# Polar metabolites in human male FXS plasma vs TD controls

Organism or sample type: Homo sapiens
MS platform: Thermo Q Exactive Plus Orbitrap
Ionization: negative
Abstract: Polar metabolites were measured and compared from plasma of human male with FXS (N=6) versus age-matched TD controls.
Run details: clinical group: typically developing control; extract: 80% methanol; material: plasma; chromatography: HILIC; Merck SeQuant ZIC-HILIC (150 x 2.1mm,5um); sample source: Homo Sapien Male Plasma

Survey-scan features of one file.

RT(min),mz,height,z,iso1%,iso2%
10.45,126.055,8.4e4,-,-,-
10.45,162.030,8.3e4,-,-,-
10.45,218.068,8.3e4,-,-,-
10.45,149.054,8.0e4,-,-,-
10.45,104.024,7.9e4,-,-,-
10.45,201.089,7.9e4,-,-,-
10.45,155.045,7.6e4,-,-,-
10.45,167.057,7.1e4,-,-,-
10.45,195.051,6.7e4,-,-,-
10.47,168.980,2.1e5,-,-,-
10.47,274.141,1.3e5,1,8,-
10.47,154.086,7.2e4,-,-,-
10.50,172.964,1.0e5,-,-,-
10.52,262.068,1.4e5,-,-,-
10.52,172.949,1.2e5,-,-,-
10.55,256.991,4.6e5,-,-,-
10.55,79.956,7.5e4,-,-,-
10.55,229.072,6.9e4,-,-,-
10.57,133.051,8.4e5,-,-,-
10.57,130.040,7.9e5,-,-,-
10.57,96.968,7.2e5,-,-,-
10.57,172.062,4.1e5,-,-,-
10.57,146.035,3.3e5,-,-,-
10.57,158.046,2.9e5,-,-,-
10.57,210.078,2.5e5,-,-,-
10.57,214.073,2.5e5,-,-,-
10.57,228.089,2.2e5,-,-,-
10.57,205.035,1.9e5,-,-,-
10.57,178.061,1.9e5,-,-,-
10.57,196.062,1.9e5,-,-,-
10.57,174.066,1.8e5,-,-,-
10.57,158.035,1.7e5,-,-,-
10.57,135.066,1.7e5,-,-,-
10.57,132.019,1.7e5,-,-,-
10.57,191.057,1.6e5,-,-,-
10.57,273.073,1.6e5,1,8,-
10.57,135.019,1.6e5,-,-,-
10.57,211.073,1.5e5,-,-,-
10.57,155.035,1.5e5,-,-,-
10.57,199.062,1.4e5,-,-,-
10.57,176.057,1.4e5,-,-,-
10.57,162.030,1.3e5,-,-,-
10.57,158.071,1.2e5,-,-,-
10.57,118.003,1.1e5,-,-,-
10.57,176.082,1.1e5,-,-,-
10.57,217.073,1.0e5,-,-,-
10.57,177.041,1.0e5,-,-,-
10.57,108.032,9.3e4,-,-,-
10.57,180.077,9.2e4,-,-,-
10.57,189.041,8.9e4,-,-,-
10.57,148.014,8.9e4,-,-,-
10.57,192.077,8.6e4,-,-,-
10.57,115.029,8.2e4,-,-,-
10.57,215.068,7.8e4,-,-,-
10.57,174.041,7.4e4,-,-,-
10.57,187.097,7.3e4,-,-,-
10.57,234.933,6.9e4,-,-,-
10.59,90.008,7.7e5,-,-,-
10.59,156.056,2.0e5,-,-,-
10.59,89.013,2.0e5,-,-,-
10.59,205.072,1.4e5,-,-,-
10.59,135.030,1.4e5,-,-,-
10.59,212.094,1.3e5,-,-,-
10.59,203.057,1.3e5,-,-,-
10.59,218.068,1.2e5,-,-,-
10.59,236.023,1.1e5,-,-,-
10.59,212.057,9.0e4,-,-,-
10.59,117.054,8.2e4,-,-,-
10.59,122.071,7.6e4,-,-,-
10.59,222.078,7.3e4,-,-,-
10.59,117.045,7.1e4,-,-,-
10.59,257.079,6.6e4,-,-,-
10.69,288.950,3.6e5,-,-,-
10.69,199.073,1.3e5,-,-,-
10.69,137.046,1.2e5,-,-,-
10.69,190.062,9.7e4,-,-,-
10.69,158.054,8.3e4,-,-,-
10.69,140.034,7.7e4,-,-,-
10.69,340.931,3.1e5,1,16,12
10.69,418.908,1.2e5,-,-,-
10.71,120.056,7.9e5,-,-,-
10.71,133.051,7.6e5,-,-,-
10.71,159.067,7.2e5,-,-,-
10.71,150.066,6.0e5,-,-,-
10.71,108.019,5.7e5,-,-,-
10.71,87.007,5.4e5,-,-,-
10.71,175.062,5.3e5,-,-,-
10.71,147.067,5.2e5,-,-,-
10.71,187.062,5.0e5,-,-,-
10.71,78.958,5.0e5,-,-,-
10.71,149.046,4.4e5,-,-,-
10.71,110.035,4.2e5,-,-,-
10.71,144.056,4.2e5,-,-,-
10.71,95.024,3.9e5,-,-,-
10.71,173.046,3.5e5,-,-,-
10.71,116.024,3.2e5,-,-,-
10.71,177.077,3.0e5,-,-,-
10.71,99.019,3.0e5,-,-,-
10.71,201.078,2.7e5,-,-,-
10.71,135.030,2.4e5,-,-,-
10.71,120.019,2.3e5,-,-,-
10.71,183.067,2.2e5,-,-,-
10.71,94.003,2.2e5,-,-,-
10.71,123.019,2.2e5,-,-,-
10.71,150.030,2.2e5,-,-,-
10.71,139.006,2.0e5,-,-,-
10.71,160.062,2.0e5,-,-,-
10.71,139.050,2.0e5,-,-,-
10.71,200.094,1.9e5,-,-,-
10.71,94.976,1.8e5,-,-,-
10.71,96.055,1.8e5,-,-,-
10.71,96.008,1.7e5,-,-,-
10.71,119.060,1.6e5,-,-,-
10.71,104.024,1.6e5,-,-,-
10.71,169.051,1.5e5,-,-,-
10.71,185.046,1.3e5,-,-,-
10.71,165.077,1.3e5,-,-,-
10.71,98.035,1.1e5,-,-,-
10.71,151.061,1.1e5,-,-,-
10.71,176.057,1.1e5,-,-,-
10.71,94.040,1.1e5,-,-,-
10.71,147.055,9.9e4,-,-,-
10.71,170.046,9.9e4,-,-,-
10.71,142.980,9.8e4,-,-,-
10.71,123.030,9.2e4,-,-,-
10.71,217.072,8.9e4,-,-,-
10.71,366.927,8.8e4,1,18,-
10.71,287.953,8.8e4,-,-,-
10.71,220.084,8.2e4,-,-,-
10.71,187.073,8.2e4,-,-,-
10.71,167.057,8.2e4,-,-,-
10.72,312.891,1.7e5,-,-,-
10.72,259.013,8.2e4,-,-,-
10.74,135.944,8.4e5,-,-,-
10.74,351.057,5.1e5,1,18,-
10.74,165.039,3.9e5,-,-,-
10.74,137.939,3.5e5,-,-,-
10.74,116.927,2.0e5,-,-,-
10.74,262.953,1.6e5,-,-,-
10.74,408.899,1.6e5,1,13,-
10.74,274.897,9.3e4,-,-,-
10.74,314.889,8.2e4,-,-,-
10.74,138.019,8.0e4,-,-,-
10.74,426.880,1.5e5,1,22,-
10.74,390.982,1.1e5,-,-,-
10.74,408.870,7.9e4,-,-,-
10.76,348.903,7.8e5,1,16,13
10.76,270.925,7.3e5,-,-,-
10.76,330.892,4.2e5,1,14,12
10.76,79.956,2.4e5,-,-,-
10.76,94.976,1.6e5,-,-,-
10.76,271.925,1.1e5,-,-,-
10.76,272.922,1.0e5,-,-,-
10.76,236.911,7.8e4,-,-,-
10.77,254.911,4.6e5,-,-,-
10.79,106.980,2.2e5,-,-,-
10.79,95.013,1.0e5,-,-,-
10.79,164.071,8.8e4,-,-,-
10.79,154.086,8.7e4,-,-,-
10.79,253.914,3.7e5,1,27,2
10.81,313.004,8.9e4,-,-,-
10.83,389.051,5.4e5,-,-,-
10.83,79.956,4.6e5,-,-,-
10.83,314.863,2.4e5,1,6,21
10.83,129.031,2.3e5,-,-,-
10.83,254.894,2.1e5,-,-,-
10.83,218.905,1.2e5,-,-,-
10.83,90.026,1.1e5,-,-,-
10.83,136.939,8.7e4,-,-,-
10.83,100.984,7.3e4,-,-,-
10.83,238.879,7.3e4,-,-,-
10.83,91.039,6.9e4,-,-,-
10.86,97.958,8.4e5,-,-,-
10.86,138.970,5.7e5,-,-,-
10.86,236.883,4.0e5,-,-,-
10.86,176.916,3.5e5,-,-,-
10.86,156.926,3.5e5,-,-,-
10.86,254.982,2.9e5,1,10,2
10.86,195.926,2.7e5,-,-,-
10.86,196.931,2.5e5,-,-,-
10.86,176.941,2.4e5,-,-,-
10.86,152.917,1.2e5,-,-,-
10.86,292.087,7.8e4,-,-,-
10.86,330.842,1.9e5,-,-,-
10.88,124.050,8.4e5,-,-,-
10.88,81.044,7.8e5,-,-,-
10.88,110.035,6.9e5,-,-,-
10.88,149.046,6.5e5,-,-,-
10.88,111.019,5.6e5,-,-,-
10.88,190.073,4.8e5,-,-,-
10.88,135.030,4.1e5,-,-,-
10.88,123.019,4.0e5,-,-,-
10.88,118.941,3.8e5,-,-,-
10.88,120.019,3.6e5,-,-,-
10.88,166.061,3.5e5,-,-,-
10.88,225.089,3.2e5,-,-,-
10.88,212.094,2.9e5,-,-,-
10.88,118.004,2.3e5,-,-,-
10.88,232.084,2.1e5,-,-,-
10.88,223.073,2.0e5,-,-,-
